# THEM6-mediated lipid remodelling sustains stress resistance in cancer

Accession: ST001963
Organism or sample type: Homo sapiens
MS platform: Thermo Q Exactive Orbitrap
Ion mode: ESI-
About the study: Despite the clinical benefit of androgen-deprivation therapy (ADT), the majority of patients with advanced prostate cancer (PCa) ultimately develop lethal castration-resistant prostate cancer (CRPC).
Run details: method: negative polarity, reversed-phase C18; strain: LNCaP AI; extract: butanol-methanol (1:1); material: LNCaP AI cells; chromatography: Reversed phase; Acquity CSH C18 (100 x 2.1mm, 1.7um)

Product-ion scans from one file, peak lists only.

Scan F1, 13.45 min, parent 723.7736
strong (>30%): 96.9697 176.9360 194.9469
medium (5-30%): 100.1359 181.8232 216.9288 225.0201 345.4094

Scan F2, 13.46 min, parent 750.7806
strong (>30%): 96.9694 194.9470 420.8256 438.8344 456.8463
medium (5-30%): 78.9587 176.9358 191.2210 198.9174 216.9283 231.7422 248.7499 318.8795 336.8900 402.8157 488.5661 747.8365
weak (<5%): 79.0482 90.9434 248.8975 305.2342

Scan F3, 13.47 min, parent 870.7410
strong (>30%): 96.9697 176.9359 194.9463 442.8080 460.8177 478.8279 576.8052
medium (5-30%): 182.9364 270.2844 286.8519 408.9743 490.4146 568.3038 772.1003 837.4613

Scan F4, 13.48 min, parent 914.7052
strong (>30%): 96.9696 566.7371 584.7494 602.7607
medium (5-30%): 69.0916 75.1083 78.9589 176.9365 234.2022 240.7746 380.8412 526.5722 674.8150

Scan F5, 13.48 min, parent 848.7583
strong (>30%): 96.9698 194.9466 456.8462
medium (5-30%): 69.0136 71.0674 81.8821 113.0895 138.1804 140.9542 176.9358 281.2493 286.8922 420.8260

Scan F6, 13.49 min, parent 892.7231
strong (>30%): 63.0669 96.9696 363.2886 517.9531 526.7475 538.6899 544.7504 562.7630 580.7811 598.7872 756.7780

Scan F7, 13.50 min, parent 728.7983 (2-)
strong (>30%): 194.9463 318.8763 336.8875 434.8635
medium (5-30%): 134.6932 176.9370 177.1792 193.2989 216.9286 217.9939 220.8554 239.7697 357.4953 478.8296 507.4310 536.0291 540.6735 576.8107 1031.7263 1118.1040 1141.9025

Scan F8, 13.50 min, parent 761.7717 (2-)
strong (>30%): 176.9360 194.9466 838.7097
medium (5-30%): 113.3650 115.0980 170.6785 189.1812 193.1566 410.9587 686.6985 704.7076 722.7148 740.7334 1152.7924 1186.0665 1432.4410

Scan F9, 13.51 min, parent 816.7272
strong (>30%): 78.0882 94.0812 96.9697 163.0460 176.9350 260.1308 275.3138 330.8737 409.0457 452.0150 526.8482 566.7345 584.7502

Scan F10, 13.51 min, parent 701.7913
strong (>30%): 96.9697 176.9365 194.9475
medium (5-30%): 110.0837 216.9283 240.9765 242.0512 306.2687 326.0706 349.2070 463.9519

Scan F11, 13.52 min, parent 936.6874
strong (>30%): 114.9735 253.9129 290.2722 704.7059

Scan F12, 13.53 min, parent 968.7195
strong (>30%): 96.9694 576.8036
medium (5-30%): 79.9156 176.9347 194.9472 196.2323 267.7072 535.1575

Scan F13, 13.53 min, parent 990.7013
strong (>30%): 96.9701 544.7557 598.7875 696.7675 872.5741
medium (5-30%): 466.8215

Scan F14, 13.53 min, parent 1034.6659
strong (>30%): 79.8971 87.8846 96.9693 119.9300 559.1384 771.3649 874.7618 973.4097

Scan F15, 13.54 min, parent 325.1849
strong (>30%): 325.1848
weak (<5%): 96.0087 183.0121 197.9664

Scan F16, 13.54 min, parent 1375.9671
strong (>30%): 152.9961 227.2020 255.2332 281.2489 673.4803 1375.9586
medium (5-30%): 363.1935 391.2251 409.2370 417.2439 645.4537 1223.3209
weak (<5%): 142.9279 550.9402 738.4359 861.1209 1081.4561 1145.7986

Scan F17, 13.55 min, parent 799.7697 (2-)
strong (>30%): 194.9464 718.7449 816.7228
medium (5-30%): 118.7617 125.1383 129.5913 138.7946 149.5388 155.3109 174.3377 176.9366 195.8773 197.7478 203.6616 299.6115 320.3043 329.0721 400.2363 443.6646 452.7779 682.7275 700.7330 850.2269 962.3591

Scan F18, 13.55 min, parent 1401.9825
strong (>30%): 152.9959 253.2174 255.2331 281.2488 1401.9816
medium (5-30%): 227.2015 389.2114 391.2246 407.2200 409.2361 417.2404 645.4555 671.4669 673.4827 699.4954 809.4792

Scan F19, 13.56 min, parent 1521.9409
strong (>30%): 1423.9602
medium (5-30%): 152.9962 253.2179 255.2331 281.2487 610.4025 829.4437 831.4505 1409.6393
weak (<5%): 118.2131 145.4160 182.0739 241.4967

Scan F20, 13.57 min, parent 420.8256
strong (>30%): 80.9650
medium (5-30%): 71.7794 81.2575 93.0237 94.5249 103.6393 142.7065 160.3195

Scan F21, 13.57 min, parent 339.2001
strong (>30%): 339.2000
weak (<5%): 87.8992 96.9603 152.9325 221.0895 271.8891 311.9522

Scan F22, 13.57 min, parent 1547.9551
strong (>30%): 281.2493 1449.9803
medium (5-30%): 152.9950 253.2174 320.6183 448.3021 478.6873 829.4484 857.4682 939.2505
weak (<5%): 234.3213 328.6758 381.7927

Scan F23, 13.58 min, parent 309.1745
strong (>30%): 309.1755
medium (5-30%): 96.9603
weak (<5%): 53.0634 65.0008 175.1603

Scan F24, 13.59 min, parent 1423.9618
strong (>30%): 255.2329 281.2497 1423.9603
medium (5-30%): 130.0451 135.8368 152.9955 162.8594 253.2168 511.8127 543.8469 831.4706 960.4937 1323.6987 1350.5507

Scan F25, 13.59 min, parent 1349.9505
strong (>30%): 255.2331 281.2482 1349.9490
medium (5-30%): 152.9963 258.3166 309.1240 653.7594 673.4807 845.5588

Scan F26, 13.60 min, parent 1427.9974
strong (>30%): 152.9959 253.2175 281.2488 1427.9973
medium (5-30%): 389.2101 417.2416 435.2524 671.4678 699.4995
weak (<5%): 407.2209

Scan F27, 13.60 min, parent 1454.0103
strong (>30%): 152.9958 279.2336 281.2487 1454.0140
medium (5-30%): 415.2252 417.2419 433.2359 697.4848 699.4988
weak (<5%): 435.2510 561.8500

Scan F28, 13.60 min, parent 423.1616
strong (>30%): 325.1846
medium (5-30%): 325.1487 325.9657

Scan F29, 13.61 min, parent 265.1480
strong (>30%): 265.1480
medium (5-30%): 96.9601

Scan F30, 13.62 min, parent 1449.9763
strong (>30%): 281.2487 1449.9762
medium (5-30%): 146.0752 152.9950 253.2182 263.3071 320.8751 417.2422 541.2580 655.9011 857.4750 878.9188 910.9299 943.1408 1144.1195 1440.1813
